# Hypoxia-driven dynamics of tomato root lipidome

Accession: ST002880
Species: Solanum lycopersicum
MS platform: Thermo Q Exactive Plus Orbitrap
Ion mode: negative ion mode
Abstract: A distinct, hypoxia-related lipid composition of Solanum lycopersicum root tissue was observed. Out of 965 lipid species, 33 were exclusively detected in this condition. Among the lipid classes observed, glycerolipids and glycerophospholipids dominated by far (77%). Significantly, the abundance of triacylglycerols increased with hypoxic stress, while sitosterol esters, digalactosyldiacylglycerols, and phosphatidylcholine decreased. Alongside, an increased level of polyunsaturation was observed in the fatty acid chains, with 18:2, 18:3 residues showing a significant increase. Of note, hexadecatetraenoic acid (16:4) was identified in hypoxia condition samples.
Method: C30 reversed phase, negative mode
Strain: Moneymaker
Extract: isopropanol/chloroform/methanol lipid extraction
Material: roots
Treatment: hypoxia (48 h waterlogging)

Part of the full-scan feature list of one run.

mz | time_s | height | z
228.8132 | 54 | 5.0e5 | -
179.0554 | 54 | 5.0e5 | -
217.0296 | 54 | 4.9e5 | -
348.8146 | 54 | 4.9e5 | -
296.8010 | 54 | 4.5e5 | -
384.9357 | 54 | 4.5e5 | -
432.8654 | 54 | 4.4e5 | -
393.0773 | 54 | 4.4e5 | -
127.0365 | 54 | 4.4e5 | -
372.8203 | 54 | 4.1e5 | -
414.8050 | 54 | 4.0e5 | -
422.8370 | 54 | 4.0e5 | -
358.0832 | 54 | 3.8e5 | -
510.1537 | 54 | 3.6e5 | -
376.9036 | 54 | 3.6e5 | -
288.7693 | 54 | 3.2e5 | -
492.1445 | 54 | 3.1e5 | -
430.7790 | 54 | 3.1e5 | -
394.7473 | 54 | 3.1e5 | -
400.6925 | 54 | 3.0e5 | -
324.8906 | 54 | 2.9e5 | -
440.8075 | 54 | 2.8e5 | -
187.0241 | 54 | 2.7e5 | -
314.9913 | 54 | 2.7e5 | -
300.7491 | 54 | 2.6e5 | -
364.7887 | 54 | 2.6e5 | -
350.7655 | 54 | 2.6e5 | -
488.7373 | 54 | 2.6e5 | -
238.8424 | 54 | 2.5e5 | -
498.7667 | 54 | 2.5e5 | -
354.7598 | 54 | 2.5e5 | -
427.1740 | 54 | 2.4e5 | -
377.1456 | 54 | 2.4e5 | -
458.8686 | 54 | 2.3e5 | -
242.0252 | 54 | 2.3e5 | -
404.1436 | 54 | 2.3e5 | -
172.0243 | 54 | 2.2e5 | -
302.7465 | 54 | 2.2e5 | -
164.9087 | 54 | 2.2e5 | -
367.1163 | 54 | 2.0e5 | -
250.0570 | 54 | 1.8e5 | -
188.9146 | 54 | 1.7e5 | -
398.6955 | 54 | 1.6e5 | -
423.0891 | 54 | 1.6e5 | -
145.0132 | 56 | 6.0e5 | -
113.0230 | 56 | 6.0e5 | -
369.1323 | 56 | 5.1e5 | -
186.9175 | 56 | 4.1e5 | -
319.0672 | 56 | 4.0e5 | -
299.0906 | 56 | 3.9e5 | -
425.1588 | 56 | 3.9e5 | -
455.1695 | 56 | 3.5e5 | -
357.1224 | 56 | 3.5e5 | -
132.8667 | 56 | 3.4e5 | -
319.0593 | 56 | 3.3e5 | -
261.1346 | 56 | 3.0e5 | -
255.0278 | 56 | 2.8e5 | -
474.1771 | 56 | 2.8e5 | -
421.1630 | 56 | 2.4e5 | -
453.1541 | 56 | 2.4e5 | -
162.8415 | 56 | 2.1e5 | -
381.1324 | 56 | 2.0e5 | -
371.1380 | 56 | 1.9e5 | -
265.0567 | 56 | 1.9e5 | -
383.1483 | 56 | 1.7e5 | -
439.1745 | 57 | 5.8e5 | -
112.9802 | 57 | 5.6e5 | -
112.9810 | 57 | 5.6e5 | -
301.0707 | 57 | 5.4e5 | -
112.9447 | 57 | 4.6e5 | -
327.1219 | 57 | 4.5e5 | -
203.0556 | 57 | 3.9e5 | -
228.9934 | 57 | 3.6e5 | -
248.0929 | 57 | 3.3e5 | -
267.0282 | 57 | 2.6e5 | -
312.9931 | 57 | 2.5e5 | -
439.1563 | 57 | 2.3e5 | -
411.1430 | 57 | 2.3e5 | -
152.9950 | 57 | 2.2e5 | -
137.0344 | 57 | 2.0e5 | -
257.0881 | 57 | 2.0e5 | -
374.1248 | 57 | 1.7e5 | -
231.0509 | 57 | 1.7e5 | -
262.1087 | 57 | 1.5e5 | -
447.1877 | 59 | 5.6e5 | -
255.0910 | 59 | 5.3e5 | -
130.9565 | 59 | 5.2e5 | -
159.0289 | 59 | 4.9e5 | -
227.0923 | 59 | 4.9e5 | -
177.0186 | 59 | 4.5e5 | -
358.1302 | 59 | 4.3e5 | 1
309.1197 | 59 | 4.1e5 | -
130.9430 | 59 | 4.1e5 | -
269.1066 | 59 | 3.9e5 | -
161.0446 | 59 | 3.8e5 | -
257.0434 | 59 | 3.6e5 | -
167.0341 | 59 | 3.5e5 | -
465.1990 | 59 | 3.4e5 | -
356.2001 | 59 | 3.4e5 | -
157.0110 | 59 | 3.3e5 | -
268.0597 | 59 | 3.2e5 | -
201.0763 | 59 | 3.1e5 | -
295.0674 | 59 | 3.0e5 | -
379.1256 | 59 | 3.0e5 | -
193.0500 | 59 | 3.0e5 | -
483.2006 | 59 | 2.9e5 | -
332.9924 | 59 | 2.7e5 | -
189.0762 | 59 | 2.7e5 | -
363.1304 | 59 | 2.7e5 | -
241.1079 | 59 | 2.6e5 | -
329.0881 | 59 | 2.5e5 | -
467.2058 | 59 | 2.5e5 | -
431.2293 | 59 | 2.4e5 | -
161.0810 | 59 | 2.4e5 | -
431.1925 | 59 | 2.3e5 | -
417.2134 | 59 | 1.8e5 | -
213.0151 | 59 | 1.8e5 | -
437.2031 | 59 | 1.7e5 | -
365.0185 | 59 | 1.7e5 | -
101.0230 | 59 | 1.7e5 | -
291.1356 | 59 | 1.6e5 | -
277.1205 | 59 | 1.4e5 | -
147.0289 | 59 | 1.3e5 | -
285.1346 | 61 | 5.9e5 | -
186.1129 | 61 | 5.5e5 | -
379.1617 | 61 | 5.3e5 | -
217.1078 | 61 | 5.3e5 | -
189.1125 | 61 | 5.3e5 | -
175.0968 | 61 | 4.9e5 | -
103.0387 | 61 | 4.9e5 | -
228.1603 | 61 | 4.7e5 | -
117.0180 | 61 | 4.6e5 | -
243.1238 | 61 | 4.5e5 | -
165.0548 | 61 | 4.4e5 | -
213.0765 | 61 | 4.3e5 | -
449.2035 | 61 | 4.3e5 | -
337.1510 | 61 | 4.1e5 | -
341.1973 | 61 | 3.8e5 | -
287.0023 | 61 | 3.8e5 | -
214.1082 | 61 | 3.8e5 | -
215.0923 | 61 | 3.8e5 | -
479.2137 | 61 | 3.7e5 | -
315.1455 | 61 | 3.6e5 | -
203.0921 | 61 | 3.5e5 | -
435.1879 | 61 | 3.5e5 | -
229.1079 | 61 | 3.5e5 | -
231.0871 | 61 | 3.5e5 | -
227.0712 | 61 | 3.5e5 | -
265.1197 | 61 | 3.4e5 | -
433.1720 | 61 | 3.2e5 | -
179.0343 | 61 | 3.2e5 | -
419.1567 | 61 | 3.0e5 | -
279.1351 | 61 | 3.0e5 | -
283.1183 | 61 | 3.0e5 | -
261.9144 | 61 | 2.9e5 | -
393.1774 | 61 | 2.7e5 | -
237.0767 | 61 | 2.6e5 | -
163.0392 | 61 | 2.6e5 | -
289.1450 | 61 | 2.5e5 | -
143.0339 | 61 | 2.4e5 | -
214.1446 | 61 | 2.4e5 | -
393.0500 | 61 | 2.3e5 | -
421.1722 | 61 | 2.2e5 | -
122.0235 | 61 | 2.2e5 | -
611.2565 | 61 | 2.1e5 | -
651.2877 | 61 | 2.1e5 | -
391.1617 | 61 | 2.1e5 | -
185.0449 | 61 | 2.1e5 | -
463.1825 | 61 | 2.0e5 | -
477.2347 | 61 | 2.0e5 | -
653.3030 | 61 | 2.0e5 | -
259.1189 | 61 | 1.8e5 | -
253.0930 | 61 | 1.8e5 | -
301.1297 | 61 | 1.7e5 | -
147.0441 | 61 | 1.5e5 | -
183.0656 | 61 | 1.4e5 | -
225.1130 | 62 | 5.4e5 | -
102.0546 | 62 | 5.2e5 | -
213.1128 | 62 | 5.0e5 | -
177.0550 | 62 | 4.9e5 | -
235.1702 | 62 | 4.9e5 | -
257.1032 | 62 | 4.7e5 | -
493.2295 | 62 | 4.7e5 | -
157.0860 | 62 | 4.2e5 | -
497.2245 | 62 | 3.9e5 | -
323.1867 | 62 | 3.6e5 | -
105.0180 | 62 | 3.3e5 | -
143.0703 | 62 | 3.2e5 | -
209.0816 | 62 | 3.1e5 | -
181.0864 | 62 | 3.0e5 | -
167.1069 | 62 | 3.0e5 | -
271.1554 | 62 | 2.9e5 | -
207.0659 | 62 | 2.9e5 | -
583.2607 | 62 | 2.8e5 | -
239.0924 | 62 | 2.8e5 | -
569.2453 | 62 | 2.4e5 | -
299.1866 | 62 | 2.4e5 | -
231.1237 | 62 | 2.2e5 | -
273.1347 | 62 | 2.1e5 | -
115.0387 | 62 | 2.0e5 | -
271.1189 | 62 | 2.0e5 | -
281.1398 | 62 | 1.8e5 | -
265.1445 | 62 | 1.8e5 | -
193.0346 | 62 | 1.8e5 | -
267.1241 | 62 | 1.5e5 | -
341.1609 | 62 | 1.4e5 | -
183.1020 | 64 | 4.7e5 | -
257.1396 | 64 | 3.8e5 | -
385.1884 | 64 | 3.7e5 | -
307.1552 | 64 | 3.4e5 | -
231.1600 | 64 | 3.1e5 | -
118.0497 | 64 | 3.0e5 | -
331.1225 | 64 | 2.9e5 | -
128.0341 | 64 | 2.8e5 | -
343.2130 | 64 | 2.7e5 | -
135.0287 | 64 | 2.7e5 | -
125.0960 | 64 | 2.6e5 | -
135.0440 | 64 | 2.5e5 | -
153.0911 | 64 | 2.4e5 | -
303.1453 | 64 | 2.4e5 | -
305.1185 | 64 | 2.3e5 | -
327.1816 | 64 | 2.3e5 | -
343.1401 | 64 | 2.2e5 | -
238.0720 | 64 | 2.2e5 | -
301.2023 | 64 | 2.0e5 | -
345.2285 | 64 | 1.9e5 | -
232.0435 | 64 | 1.7e5 | -
311.1505 | 64 | 1.7e5 | -
313.1196 | 64 | 1.7e5 | -
315.2179 | 64 | 1.7e5 | -
225.0554 | 64 | 1.6e5 | -
259.1552 | 64 | 1.5e5 | -
229.1443 | 65 | 6.0e5 | -
295.1552 | 65 | 5.8e5 | 1
333.1710 | 65 | 5.7e5 | -
199.1334 | 65 | 4.8e5 | -
152.0343 | 65 | 4.7e5 | -
185.1176 | 65 | 4.2e5 | -
283.1553 | 65 | 4.1e5 | -
115.0023 | 65 | 3.7e5 | -
311.1868 | 65 | 3.5e5 | -
120.0112 | 65 | 3.4e5 | -
315.1817 | 65 | 2.9e5 | -
130.0861 | 65 | 2.8e5 | -
245.1395 | 65 | 2.8e5 | -
101.0594 | 65 | 2.6e5 | -
309.1120 | 65 | 2.2e5 | -
321.1711 | 65 | 2.1e5 | -
166.0501 | 65 | 1.7e5 | -
197.1178 | 65 | 1.5e5 | -
164.0708 | 65 | 1.4e5 | -
307.1918 | 65 | 1.3e5 | -
242.1397 | 65 | 1.1e5 | -
273.2075 | 65 | 1.0e5 | -
438.2136 | 67 | 3.3e5 | -
392.2083 | 67 | 2.8e5 | -
217.1441 | 67 | 1.9e5 | -
243.1601 | 68 | 5.7e5 | -
346.2027 | 68 | 5.5e5 | -
319.1764 | 68 | 5.5e5 | -
661.3605 | 68 | 4.4e5 | -
337.1273 | 68 | 4.2e5 | -
471.2240 | 68 | 3.0e5 | -
551.1800 | 68 | 2.3e5 | -
296.1505 | 68 | 1.9e5 | -
152.0707 | 68 | 1.9e5 | -
281.1761 | 68 | 1.7e5 | -
495.2871 | 68 | 1.6e5 | -
283.1918 | 68 | 1.6e5 | -
213.1492 | 68 | 1.5e5 | -
265.1579 | 68 | 1.4e5 | -
423.1641 | 68 | 1.3e5 | -
413.1431 | 68 | 1.2e5 | -
689.3548 | 68 | 9.3e4 | -
340.2131 | 70 | 5.9e5 | 1
681.2983 | 70 | 4.6e5 | 1
435.2238 | 70 | 3.8e5 | -
361.1639 | 70 | 2.7e5 | -
318.1924 | 70 | 2.4e5 | -
209.1543 | 70 | 2.3e5 | -
329.1973 | 70 | 2.2e5 | -
268.1558 | 70 | 2.2e5 | -
287.2230 | 70 | 2.0e5 | -
535.3281 | 70 | 1.6e5 | -
581.3330 | 70 | 1.4e5 | -
277.1447 | 70 | 1.4e5 | -
355.2130 | 70 | 1.1e5 | -
177.0397 | 70 | 1.1e5 | -
287.1867 | 70 | 1.1e5 | -
284.1586 | 70 | 9.0e4 | -
341.2334 | 70 | 8.2e4 | -
223.0457 | 70 | 7.9e4 | -
385.2236 | 70 | 6.8e4 | -
112.9978 | 70 | 5.7e4 | -
331.1765 | 72 | 6.0e5 | 1
201.1491 | 72 | 4.7e5 | -
331.1496 | 72 | 3.5e5 | -
257.1760 | 72 | 3.5e5 | -
293.1589 | 72 | 3.3e5 | -
397.1482 | 72 | 3.2e5 | -
381.1533 | 72 | 3.1e5 | -
211.1335 | 72 | 3.0e5 | -
325.1661 | 72 | 2.8e5 | -
207.1386 | 72 | 2.6e5 | -
392.0937 | 72 | 2.4e5 | -
279.1602 | 72 | 2.2e5 | -
293.0160 | 72 | 2.1e5 | -
399.2029 | 72 | 2.1e5 | -
285.2072 | 72 | 2.1e5 | -
337.1662 | 72 | 2.0e5 | -
577.3391 | 72 | 1.9e5 | -
412.0836 | 72 | 1.7e5 | -
235.1338 | 72 | 1.4e5 | -
209.1179 | 72 | 1.4e5 | -
245.1759 | 72 | 1.4e5 | -
303.1370 | 72 | 1.2e5 | -
239.1652 | 72 | 1.1e5 | -
361.1332 | 72 | 1.0e5 | -
150.9334 | 72 | 7.0e4 | -
197.8074 | 73 | 5.7e5 | -
163.8394 | 73 | 5.4e5 | -
195.8103 | 73 | 4.9e5 | -
165.8365 | 73 | 4.7e5 | -
168.8354 | 73 | 4.6e5 | -
194.0817 | 73 | 4.4e5 | -
199.8044 | 73 | 3.7e5 | -
172.8293 | 73 | 3.2e5 | -
367.0854 | 73 | 2.4e5 | -
132.8990 | 73 | 2.3e5 | -
313.2387 | 73 | 2.3e5 | -
271.1917 | 73 | 2.1e5 | -
225.1493 | 73 | 2.0e5 | -
431.1479 | 73 | 2.0e5 | -
333.1358 | 73 | 2.0e5 | -
319.1319 | 73 | 2.0e5 | -
249.1495 | 73 | 1.7e5 | -
243.0330 | 73 | 1.5e5 | -
215.1649 | 73 | 1.5e5 | -
428.0701 | 73 | 1.3e5 | -
167.8335 | 73 | 1.2e5 | -
382.2392 | 73 | 1.2e5 | -
118.9449 | 73 | 1.0e5 | -
158.9813 | 73 | 8.7e4 | -
351.2180 | 73 | 8.6e4 | -
150.8885 | 73 | 8.4e4 | -
295.1913 | 73 | 7.9e4 | -
144.9266 | 73 | 7.8e4 | -
135.8937 | 75 | 4.4e5 | -
447.2756 | 75 | 4.2e5 | -
277.1844 | 75 | 4.2e5 | -
312.7693 | 75 | 2.7e5 | -
179.0999 | 75 | 2.6e5 | -
303.9730 | 75 | 2.4e5 | -
179.0293 | 75 | 2.3e5 | -
314.7660 | 75 | 2.2e5 | -
217.0811 | 75 | 2.0e5 | -
319.8173 | 75 | 1.7e5 | -
179.1137 | 75 | 1.6e5 | -
174.8280 | 75 | 1.3e5 | -
137.8908 | 75 | 1.2e5 | -
173.8683 | 75 | 1.2e5 | -
352.9933 | 75 | 1.1e5 | -
479.2287 | 75 | 1.1e5 | -
129.8780 | 75 | 1.0e5 | -
175.8654 | 75 | 8.5e4 | -
135.9013 | 75 | 7.8e4 | -
155.8646 | 75 | 6.1e4 | -
150.9392 | 75 | 5.2e4 | -
215.0841 | 76 | 5.2e5 | -
147.9202 | 76 | 3.3e5 | -
179.8915 | 76 | 2.3e5 | -
205.8393 | 76 | 2.0e5 | -
207.8363 | 76 | 1.9e5 | -
293.8698 | 76 | 1.6e5 | -
277.8750 | 76 | 1.0e5 | -
295.8670 | 76 | 6.5e4 | -
301.1659 | 78 | 5.1e5 | -
255.1603 | 78 | 4.8e5 | 1
179.0988 | 78 | 2.3e5 | -
239.0670 | 78 | 1.8e5 | -
132.8667 | 78 | 1.5e5 | -
322.7978 | 78 | 1.4e5 | -
324.7950 | 78 | 8.2e4 | -
159.0407 | 78 | 6.2e4 | -
251.1097 | 78 | 6.2e4 | -
146.9225 | 80 | 4.8e5 | -
278.0254 | 80 | 4.7e5 | -
269.1759 | 81 | 2.2e5 | -
134.9206 | 81 | 1.5e5 | -
144.8655 | 81 | 6.3e4 | -
232.0437 | 81 | 6.0e4 | -
144.9154 | 81 | 5.7e4 | -
350.9924 | 81 | 5.3e4 | -
430.1639 | 83 | 3.9e5 | -
334.1662 | 83 | 3.6e5 | -
510.1675 | 83 | 2.0e5 | 1
541.1020 | 83 | 1.8e5 | -
432.1611 | 83 | 9.0e4 | -
112.0026 | 83 | 5.6e4 | -
293.1013 | 86 | 1.5e5 | -
